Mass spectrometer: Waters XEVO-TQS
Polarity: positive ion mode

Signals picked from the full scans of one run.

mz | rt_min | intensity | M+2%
584.469 | 3.80 | 6.8e6 | -
489.669 | 3.85 | 7.8e6 | -
759.403 | 3.95 | 6.9e6 | -
362.922 | 4.06 | 7.3e6 | -
709.669 | 4.06 | 6.7e6 | -
118.433 | 4.32 | 7.6e6 | -
584.405 | 4.38 | 7.0e6 | -
759.083 | 4.43 | 1.0e7 | -
759.467 | 4.43 | 7.2e6 | -
758.251 | 4.43 | 6.8e6 | -
684.899 | 4.75 | 7.1e6 | -
389.169 | 4.75 | 6.7e6 | -
584.277 | 4.80 | 7.3e6 | -
750.826 | 4.85 | 7.3e6 | -
325.985 | 4.85 | 7.2e6 | -
584.085 | 4.85 | 7.2e6 | -
430.073 | 4.90 | 7.7e6 | -
799.023 | 4.90 | 7.0e6 | -
533.645 | 4.96 | 8.0e6 | -
759.659 | 4.96 | 7.7e6 | -
759.339 | 4.96 | 7.4e6 | -
540.366 | 4.96 | 6.6e6 | -
759.979 | 4.96 | 6.6e6 | -
490.565 | 5.06 | 6.9e6 | -
516.810 | 5.06 | 6.6e6 | -
754.474 | 5.12 | 8.0e6 | -
798.767 | 5.12 | 8.0e6 | -
584.149 | 5.22 | 7.5e6 | -
685.027 | 5.22 | 6.7e6 | -
759.979 | 5.27 | 7.8e6 | -
799.087 | 5.27 | 6.9e6 | -
759.211 | 5.38 | 9.3e6 | -
239.754 | 5.38 | 7.1e6 | -
759.787 | 5.38 | 6.7e6 | -
181.303 | 5.43 | 1.2e7 | -
622.682 | 5.43 | 8.0e6 | -
751.082 | 5.43 | 7.5e6 | -
584.405 | 5.48 | 7.6e6 | -
684.387 | 5.54 | 8.1e6 | -
562.513 | 5.54 | 6.7e6 | -
139.945 | 5.59 | 3.7e7 | -
139.625 | 5.59 | 2.9e7 | -
139.497 | 5.59 | 1.0e7 | -
798.767 | 5.59 | 9.0e6 | -
684.706 | 5.59 | 7.4e6 | -
140.137 | 5.64 | 3.9e7 | -
139.753 | 5.64 | 3.5e7 | -
139.561 | 5.64 | 2.3e7 | -
140.329 | 5.64 | 1.8e7 | -
798.895 | 5.64 | 6.8e6 | -
140.009 | 5.70 | 3.9e7 | -
140.201 | 5.70 | 3.4e7 | -
180.663 | 5.70 | 1.4e7 | -
402.611 | 5.70 | 7.8e6 | -
584.469 | 5.70 | 6.8e6 | -
540.302 | 5.75 | 9.0e6 | -
684.258 | 5.75 | 8.5e6 | -
759.851 | 5.80 | 8.0e6 | -
181.367 | 5.80 | 7.7e6 | -
666.720 | 5.85 | 7.0e6 | -
139.881 | 5.91 | 3.6e7 | -
139.817 | 5.91 | 3.4e7 | -
180.599 | 5.91 | 1.2e7 | -
758.251 | 5.91 | 1.1e7 | -
760.299 | 5.91 | 6.7e6 | -
139.689 | 5.96 | 3.1e7 | -
267.858 | 5.96 | 7.6e6 | -
685.155 | 6.01 | 7.0e6 | -
798.639 | 6.06 | 9.3e6 | -
180.535 | 6.06 | 9.1e6 | -
540.494 | 6.06 | 8.2e6 | -
759.659 | 6.06 | 7.9e6 | -
684.514 | 6.06 | 7.6e6 | -
140.265 | 6.12 | 2.7e7 | -
684.643 | 6.12 | 8.2e6 | -
754.602 | 6.12 | 6.7e6 | -
760.043 | 6.17 | 8.5e6 | -
140.393 | 6.17 | 7.6e6 | -
577.620 | 6.17 | 6.7e6 | -
460.608 | 6.22 | 8.8e6 | -
759.595 | 6.22 | 8.0e6 | -
684.899 | 6.22 | 8.0e6 | -
149.996 | 6.28 | 8.5e6 | -
798.703 | 6.28 | 8.2e6 | -
683.490 | 6.28 | 7.9e6 | -
750.698 | 6.28 | 7.9e6 | -
799.023 | 6.28 | 7.0e6 | -
751.146 | 6.33 | 7.9e6 | -
584.277 | 6.33 | 7.8e6 | -
797.935 | 6.33 | 7.2e6 | -
518.346 | 6.33 | 6.7e6 | -
759.915 | 6.38 | 8.5e6 | -
516.682 | 6.38 | 8.4e6 | -
760.171 | 6.38 | 8.0e6 | -
759.275 | 6.43 | 8.8e6 | -
268.498 | 6.43 | 7.6e6 | -
751.210 | 6.43 | 7.6e6 | -
759.339 | 6.43 | 7.5e6 | -
684.579 | 6.43 | 7.4e6 | -
540.366 | 6.43 | 7.1e6 | -
750.954 | 6.49 | 9.6e6 | -
759.147 | 6.49 | 8.6e6 | -
684.771 | 6.49 | 8.0e6 | -
685.027 | 6.49 | 7.5e6 | -
326.498 | 6.49 | 7.0e6 | -
240.586 | 6.49 | 6.8e6 | -
684.706 | 6.54 | 8.4e6 | -
684.450 | 6.54 | 8.4e6 | -
759.979 | 6.54 | 8.2e6 | -
460.415 | 6.54 | 7.4e6 | -
757.547 | 6.59 | 9.8e6 | -
758.571 | 6.59 | 9.0e6 | -
760.235 | 6.59 | 8.5e6 | -
759.723 | 6.59 | 7.5e6 | -
759.467 | 6.64 | 8.1e6 | -
760.107 | 6.64 | 7.8e6 | -
684.835 | 6.64 | 7.7e6 | -
758.443 | 6.70 | 1.0e7 | -
758.315 | 6.70 | 9.3e6 | -
759.403 | 6.70 | 8.2e6 | -
584.213 | 6.70 | 8.1e6 | -
326.113 | 6.70 | 7.2e6 | -
562.386 | 6.70 | 7.1e6 | -
758.379 | 6.75 | 8.7e6 | -
750.826 | 6.75 | 7.7e6 | -
799.087 | 6.75 | 7.5e6 | -
798.959 | 6.75 | 6.7e6 | -
750.890 | 6.80 | 9.0e6 | -
759.787 | 6.80 | 8.8e6 | -
759.531 | 6.80 | 8.2e6 | -
683.554 | 6.86 | 9.0e6 | -
759.083 | 6.96 | 8.7e6 | -
751.146 | 6.96 | 7.4e6 | -
326.433 | 6.96 | 6.9e6 | -
710.950 | 7.01 | 6.8e6 | -
758.635 | 7.07 | 9.1e6 | -
358.249 | 7.07 | 8.7e6 | -
267.986 | 7.07 | 7.5e6 | -
239.754 | 7.07 | 7.4e6 | -
798.831 | 7.07 | 7.3e6 | -
751.082 | 7.12 | 9.6e6 | -
579.156 | 7.17 | 7.0e6 | -
750.570 | 7.17 | 6.7e6 | -
268.370 | 7.22 | 7.9e6 | -
584.405 | 7.28 | 8.8e6 | -
268.434 | 7.28 | 7.8e6 | -
578.772 | 7.28 | 7.7e6 | -
750.698 | 7.28 | 7.5e6 | -
490.629 | 7.33 | 8.1e6 | -
518.218 | 7.33 | 7.6e6 | -
540.430 | 7.44 | 9.3e6 | -
750.762 | 7.44 | 8.4e6 | -
534.157 | 7.49 | 2.2e7 | -
622.490 | 7.49 | 1.7e7 | -
117.665 | 7.49 | 1.3e7 | -
753.962 | 7.49 | 1.2e7 | -
753.770 | 7.49 | 1.1e7 | -
622.875 | 7.49 | 7.6e6 | -
628.379 | 7.49 | 7.1e6 | -
666.272 | 7.54 | 1.9e7 | -
606.360 | 7.54 | 8.8e6 | -
446.589 | 7.54 | 7.1e6 | -
118.049 | 7.59 | 2.6e7 | -
578.004 | 7.59 | 2.0e7 | -
797.871 | 7.59 | 1.2e7 | -
584.341 | 7.59 | 9.3e6 | -
759.019 | 7.59 | 7.7e6 | -
750.634 | 7.59 | 7.6e6 | -
759.915 | 7.59 | 6.7e6 | -
118.177 | 7.65 | 2.8e7 | -
489.797 | 7.65 | 1.6e7 | -
666.592 | 7.65 | 1.2e7 | -
533.645 | 7.65 | 1.0e7 | -
754.602 | 7.65 | 9.4e6 | -
578.900 | 7.65 | 8.0e6 | -
445.885 | 7.70 | 1.3e7 | -
446.461 | 7.70 | 1.1e7 | -
798.831 | 7.70 | 8.1e6 | -
628.315 | 7.70 | 7.3e6 | -
534.733 | 7.70 | 7.3e6 | -
710.886 | 7.70 | 7.1e6 | -
490.117 | 7.75 | 1.7e7 | -
534.669 | 7.75 | 9.8e6 | -
358.057 | 7.75 | 9.6e6 | -
758.699 | 7.75 | 6.8e6 | -
711.142 | 7.75 | 6.7e6 | -
666.656 | 7.80 | 1.1e7 | -
666.720 | 7.80 | 9.1e6 | -
665.632 | 7.80 | 8.9e6 | -
622.938 | 7.80 | 8.1e6 | -
562.513 | 7.80 | 7.8e6 | -
358.185 | 7.80 | 7.8e6 | -
562.001 | 7.80 | 7.5e6 | -
667.040 | 7.80 | 7.5e6 | -
357.993 | 7.80 | 7.2e6 | -
578.260 | 7.86 | 2.3e7 | -
445.949 | 7.86 | 1.3e7 | -
518.346 | 7.86 | 8.9e6 | -
623.131 | 7.86 | 7.2e6 | -
518.154 | 7.86 | 6.8e6 | -
534.285 | 7.91 | 2.1e7 | -
534.349 | 7.91 | 2.0e7 | -
534.029 | 7.91 | 2.0e7 | -
533.837 | 7.91 | 1.8e7 | -
666.336 | 7.91 | 1.7e7 | -
666.464 | 7.91 | 1.4e7 | -
446.269 | 7.91 | 1.4e7 | -
754.090 | 7.91 | 1.3e7 | -
665.696 | 7.91 | 1.3e7 | -
666.528 | 7.91 | 1.2e7 | -
754.282 | 7.91 | 1.2e7 | -
490.565 | 7.91 | 9.6e6 | -
667.232 | 7.91 | 7.7e6 | -
751.210 | 7.91 | 6.6e6 | -
150.060 | 7.96 | 2.6e7 | -
149.740 | 7.96 | 2.2e7 | -
578.132 | 7.96 | 2.2e7 | -
533.901 | 7.96 | 2.0e7 | -
533.773 | 7.96 | 1.8e7 | -
666.144 | 7.96 | 1.7e7 | -
710.182 | 7.96 | 1.6e7 | -
665.760 | 7.96 | 1.5e7 | -
710.438 | 7.96 | 1.4e7 | -
578.644 | 7.96 | 1.2e7 | -
798.383 | 7.96 | 1.1e7 | -
584.469 | 7.96 | 8.6e6 | -
753.706 | 7.96 | 8.6e6 | -
518.026 | 7.96 | 7.2e6 | -
608.216 | 7.96 | 6.9e6 | -
358.377 | 7.96 | 6.7e6 | -
149.996 | 8.02 | 2.5e7 | -
150.189 | 8.02 | 2.4e7 | -
622.042 | 8.02 | 1.9e7 | -
754.154 | 8.02 | 1.3e7 | -
150.445 | 8.02 | 1.2e7 | -
540.366 | 8.02 | 9.2e6 | -
150.253 | 8.07 | 2.6e7 | -
710.310 | 8.07 | 1.5e7 | -
446.333 | 8.07 | 1.4e7 | -
577.684 | 8.07 | 1.3e7 | -
753.898 | 8.07 | 1.3e7 | -
445.757 | 8.07 | 1.1e7 | -
562.257 | 8.07 | 9.9e6 | -
540.302 | 8.07 | 9.2e6 | -
562.578 | 8.07 | 6.9e6 | -
562.321 | 8.12 | 8.6e6 | -
540.046 | 8.12 | 8.0e6 | -
562.129 | 8.12 | 7.6e6 | -
534.413 | 8.17 | 1.8e7 | -
753.834 | 8.17 | 1.1e7 | -
797.999 | 8.17 | 1.1e7 | -
578.708 | 8.17 | 1.0e7 | -
577.620 | 8.17 | 9.2e6 | -
121.058 | 8.17 | 7.8e6 | -
518.282 | 8.17 | 7.3e6 | -
117.921 | 8.23 | 2.3e7 | -
622.106 | 8.23 | 2.0e7 | -
621.786 | 8.23 | 1.6e7 | -
534.477 | 8.23 | 1.5e7 | -
754.474 | 8.23 | 1.1e7 | -
622.810 | 8.23 | 8.3e6 | -
842.099 | 8.23 | 7.9e6 | -
623.002 | 8.23 | 7.5e6 | -
584.085 | 8.23 | 7.2e6 | -
540.494 | 8.23 | 7.2e6 | -
623.067 | 8.23 | 7.1e6 | -
562.065 | 8.23 | 6.6e6 | -
118.241 | 8.28 | 2.7e7 | -
118.113 | 8.28 | 2.7e7 | -
117.985 | 8.28 | 2.5e7 | -
622.170 | 8.28 | 2.0e7 | -
490.053 | 8.28 | 2.0e7 | -
446.013 | 8.28 | 1.6e7 | -
710.054 | 8.28 | 1.5e7 | -
710.502 | 8.28 | 1.3e7 | -
798.127 | 8.28 | 1.1e7 | -
489.669 | 8.28 | 1.1e7 | -
710.566 | 8.28 | 1.1e7 | -
798.063 | 8.28 | 1.0e7 | -
710.630 | 8.28 | 1.0e7 | -
120.802 | 8.28 | 7.5e6 | -
709.606 | 8.28 | 7.2e6 | -
606.552 | 8.28 | 7.1e6 | -
628.187 | 8.28 | 7.0e6 | -
358.441 | 8.28 | 6.8e6 | -
608.280 | 8.28 | 6.7e6 | -
652.062 | 8.28 | 6.6e6 | -
489.925 | 8.33 | 1.7e7 | -
622.426 | 8.33 | 1.7e7 | -
489.989 | 8.33 | 1.7e7 | -
490.437 | 8.33 | 1.6e7 | -
709.862 | 8.33 | 1.5e7 | -
490.501 | 8.33 | 1.4e7 | -
709.798 | 8.33 | 1.2e7 | -
621.658 | 8.33 | 1.2e7 | -
401.779 | 8.33 | 1.0e7 | -
118.433 | 8.33 | 9.8e6 | -
540.174 | 8.33 | 9.1e6 | -
710.694 | 8.33 | 9.0e6 | -
622.746 | 8.33 | 8.7e6 | -
489.605 | 8.33 | 7.9e6 | -
608.152 | 8.33 | 7.3e6 | -
628.507 | 8.33 | 6.9e6 | -
518.474 | 8.33 | 6.7e6 | -
577.940 | 8.38 | 2.0e7 | -
622.298 | 8.38 | 1.8e7 | -
490.245 | 8.38 | 1.8e7 | -
621.914 | 8.38 | 1.7e7 | -
621.722 | 8.38 | 1.5e7 | -
709.990 | 8.38 | 1.5e7 | -
622.554 | 8.38 | 1.5e7 | -
710.374 | 8.38 | 1.5e7 | -
489.733 | 8.38 | 1.3e7 | -
798.255 | 8.38 | 1.1e7 | -
797.807 | 8.38 | 9.8e6 | -
753.642 | 8.38 | 7.6e6 | -
754.795 | 8.38 | 7.5e6 | -
623.323 | 8.38 | 7.0e6 | -
623.259 | 8.38 | 6.9e6 | -
564.114 | 8.38 | 6.9e6 | -
607.896 | 8.38 | 6.6e6 | -
118.305 | 8.44 | 2.4e7 | -
534.093 | 8.44 | 2.4e7 | -
621.978 | 8.44 | 2.0e7 | -
578.324 | 8.44 | 2.0e7 | -
622.362 | 8.44 | 2.0e7 | -
577.876 | 8.44 | 1.9e7 | -
117.729 | 8.44 | 1.9e7 | -
621.850 | 8.44 | 1.8e7 | -
446.205 | 8.44 | 1.6e7 | -
577.748 | 8.44 | 1.5e7 | -
534.541 | 8.44 | 1.4e7 | -
446.525 | 8.44 | 1.1e7 | -
797.935 | 8.44 | 1.1e7 | -
628.443 | 8.44 | 8.9e6 | -
606.168 | 8.44 | 8.0e6 | -
606.232 | 8.44 | 7.4e6 | -
120.866 | 8.44 | 7.0e6 | -
666.080 | 8.49 | 1.7e7 | -
666.400 | 8.49 | 1.5e7 | -
533.709 | 8.49 | 1.5e7 | -
578.580 | 8.49 | 1.4e7 | -
446.397 | 8.49 | 1.3e7 | -
445.821 | 8.49 | 1.1e7 | -
710.822 | 8.49 | 7.3e6 | -
665.888 | 8.54 | 1.5e7 | -
754.410 | 8.54 | 1.1e7 | -
445.693 | 8.54 | 9.4e6 | -
562.513 | 8.54 | 8.9e6 | -
754.666 | 8.54 | 8.4e6 | -
490.693 | 8.54 | 7.6e6 | -
754.730 | 8.54 | 7.4e6 | -
564.050 | 8.54 | 7.3e6 | -
496.454 | 8.54 | 6.9e6 | -
117.857 | 8.60 | 2.2e7 | -
533.965 | 8.60 | 2.1e7 | -
666.208 | 8.60 | 1.8e7 | -
754.218 | 8.60 | 1.5e7 | -
754.026 | 8.60 | 1.3e7 | -
754.346 | 8.60 | 1.3e7 | -
534.605 | 8.60 | 1.1e7 | -
666.784 | 8.60 | 9.4e6 | -
562.386 | 8.60 | 9.2e6 | -
562.193 | 8.60 | 8.6e6 | -
562.449 | 8.60 | 8.5e6 | -
121.186 | 8.60 | 7.4e6 | -
564.178 | 8.60 | 7.4e6 | -
563.922 | 8.60 | 7.3e6 | -
667.296 | 8.60 | 7.1e6 | -
652.190 | 8.60 | 6.6e6 | -
150.125 | 8.65 | 2.6e7 | -
149.868 | 8.65 | 2.5e7 | -
622.234 | 8.65 | 2.0e7 | -
117.793 | 8.65 | 1.9e7 | -
490.309 | 8.65 | 1.7e7 | -
490.181 | 8.65 | 1.7e7 | -
489.861 | 8.65 | 1.7e7 | -
490.373 | 8.65 | 1.7e7 | -
665.824 | 8.65 | 1.7e7 | -
446.141 | 8.65 | 1.5e7 | -
446.077 | 8.65 | 1.5e7 | -
149.612 | 8.65 | 1.0e7 | -
709.669 | 8.65 | 9.6e6 | -
606.296 | 8.65 | 8.6e6 | -
564.370 | 8.65 | 7.5e6 | -
121.058 | 8.65 | 7.3e6 | -
563.986 | 8.65 | 7.1e6 | -
608.088 | 8.65 | 7.0e6 | -
710.246 | 8.70 | 1.6e7 | -
709.925 | 8.70 | 1.5e7 | -
606.488 | 8.70 | 8.4e6 | -
628.123 | 8.70 | 7.0e6 | -
534.989 | 8.70 | 6.9e6 | -
579.156 | 8.70 | 6.8e6 | -
534.221 | 8.75 | 2.0e7 | -
578.388 | 8.75 | 2.0e7 | -
666.016 | 8.75 | 1.8e7 | -
578.516 | 8.75 | 1.4e7 | -
798.319 | 8.75 | 1.1e7 | -
797.743 | 8.75 | 8.4e6 | -
